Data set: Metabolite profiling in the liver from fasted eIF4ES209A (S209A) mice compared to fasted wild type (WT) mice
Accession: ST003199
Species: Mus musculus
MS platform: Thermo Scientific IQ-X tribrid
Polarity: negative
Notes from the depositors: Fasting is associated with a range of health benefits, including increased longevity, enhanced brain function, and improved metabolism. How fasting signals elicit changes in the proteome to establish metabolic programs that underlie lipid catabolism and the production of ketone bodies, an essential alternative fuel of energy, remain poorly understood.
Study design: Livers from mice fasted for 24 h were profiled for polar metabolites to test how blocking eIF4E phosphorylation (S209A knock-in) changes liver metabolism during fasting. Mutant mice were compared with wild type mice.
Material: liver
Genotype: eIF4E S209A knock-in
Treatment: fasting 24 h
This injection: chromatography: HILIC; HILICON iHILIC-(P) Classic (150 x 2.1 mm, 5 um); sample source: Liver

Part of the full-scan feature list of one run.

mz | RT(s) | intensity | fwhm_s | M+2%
201.150 | 97 | 8.6e4 | 6 | -
166.888 | 99 | 1.1e5 | 6 | -
222.119 | 99 | 8.4e4 | 9 | -
118.899 | 99 | 6.8e4 | 6 | -
127.076 | 99 | 5.4e4 | 7 | -
445.244 | 99 | 5.0e4 | 9 | -
357.681 | 99 | 3.3e4 | 7 | -
321.182 | 99 | 3.3e4 | 7 | -
129.056 | 100 | 1.3e5 | 9 | -
142.602 | 100 | 1.0e5 | 7 | -
585.304 | 100 | 9.6e4 | 9 | -
251.610 | 100 | 9.2e4 | 9 | -
510.253 | 100 | 7.8e4 | 7 | -
229.145 | 100 | 6.3e4 | 10 | -
485.682 | 100 | 5.4e4 | 9 | -
475.697 | 100 | 4.3e4 | 7 | -
184.098 | 100 | 3.6e4 | 6 | -
636.388 | 100 | 2.9e4 | 6 | -
256.639 | 100 | 2.5e4 | 6 | -
675.338 | 100 | 2.3e4 | 7 | -
364.188 | 102 | 7.9e4 | 9 | -
390.171 | 102 | 7.3e4 | 6 | -
289.166 | 102 | 5.7e4 | 6 | -
474.689 | 102 | 5.2e4 | 10 | -
517.317 | 102 | 3.2e4 | 10 | -
594.340 | 102 | 2.6e4 | 10 | -
763.560 | 103 | 1.3e5 | 10 | -
110.025 | 103 | 7.9e4 | 9 | -
296.164 | 103 | 7.0e4 | 6 | -
305.187 | 103 | 6.4e4 | 6 | -
208.065 | 103 | 6.3e4 | 6 | -
137.024 | 103 | 5.3e4 | 6 | -
461.682 | 103 | 5.2e4 | 10 | -
616.471 | 103 | 3.5e4 | 9 | -
263.131 | 103 | 3.5e4 | 6 | -
489.321 | 103 | 2.3e4 | 10 | -
209.113 | 105 | 1.2e5 | 7 | -
473.682 | 105 | 8.1e4 | 10 | -
151.040 | 105 | 7.9e4 | 7 | -
107.923 | 105 | 7.3e4 | 10 | -
295.156 | 105 | 7.0e4 | 6 | -
303.171 | 105 | 5.6e4 | 6 | -
162.023 | 105 | 5.3e4 | 4 | -
503.338 | 105 | 5.0e4 | 9 | -
330.134 | 105 | 4.7e4 | 7 | -
316.167 | 105 | 4.7e4 | 6 | -
167.108 | 105 | 3.6e4 | 7 | -
661.359 | 105 | 3.4e4 | 7 | -
152.072 | 105 | 3.0e4 | 19 | -
199.097 | 105 | 2.7e4 | 13 | -
629.354 | 106 | 1.2e5 | 7 | -
185.118 | 106 | 1.2e5 | 9 | -
327.218 | 106 | 1.1e5 | 7 | -
498.262 | 106 | 1.0e5 | 7 | -
343.191 | 106 | 9.1e4 | 7 | -
647.343 | 106 | 8.9e4 | 10 | -
725.372 | 106 | 8.1e4 | 6 | -
379.140 | 106 | 7.8e4 | 9 | -
363.218 | 106 | 7.6e4 | 7 | -
309.280 | 106 | 7.5e4 | 7 | -
170.028 | 106 | 7.0e4 | 6 | -
436.283 | 106 | 6.7e4 | 7 | -
242.140 | 106 | 5.6e4 | 7 | -
490.211 | 106 | 5.6e4 | 7 | -
389.270 | 106 | 5.5e4 | 7 | -
461.291 | 106 | 5.2e4 | 9 | -
536.267 | 106 | 5.0e4 | 6 | -
244.602 | 106 | 5.0e4 | 6 | -
109.942 | 106 | 4.0e4 | 64 | -
959.613 | 106 | 3.9e4 | 9 | -
447.311 | 106 | 3.8e4 | 10 | -
464.312 | 106 | 3.6e4 | 7 | -
261.134 | 106 | 3.5e4 | 6 | -
307.264 | 106 | 3.3e4 | 7 | -
342.135 | 106 | 3.1e4 | 20 | -
948.371 | 106 | 3.0e4 | 7 | -
201.077 | 106 | 2.7e4 | 20 | -
381.203 | 106 | 2.4e4 | 7 | -
162.982 | 106 | 2.3e4 | 28 | -
139.938 | 106 | 2.2e4 | 10 | -
213.077 | 106 | 1.8e4 | 23 | -
128.573 | 108 | 1.3e5 | 7 | -
315.181 | 108 | 1.0e5 | 6 | -
334.133 | 108 | 1.0e5 | 6 | -
688.336 | 108 | 8.4e4 | 7 | -
474.262 | 108 | 7.4e4 | 7 | -
463.306 | 108 | 7.0e4 | 7 | -
85.004 | 108 | 6.9e4 | 60 | -
187.061 | 108 | 5.9e4 | 9 | -
113.061 | 108 | 5.8e4 | 9 | -
183.103 | 108 | 5.7e4 | 16 | -
128.821 | 108 | 5.7e4 | 6 | -
243.124 | 108 | 5.4e4 | 7 | -
995.605 | 108 | 4.9e4 | 9 | -
149.061 | 108 | 4.8e4 | 7 | -
939.633 | 108 | 4.5e4 | 6 | -
309.171 | 108 | 4.0e4 | 23 | -
466.329 | 108 | 3.9e4 | 7 | -
401.218 | 108 | 3.7e4 | 9 | -
473.327 | 108 | 3.3e4 | 9 | -
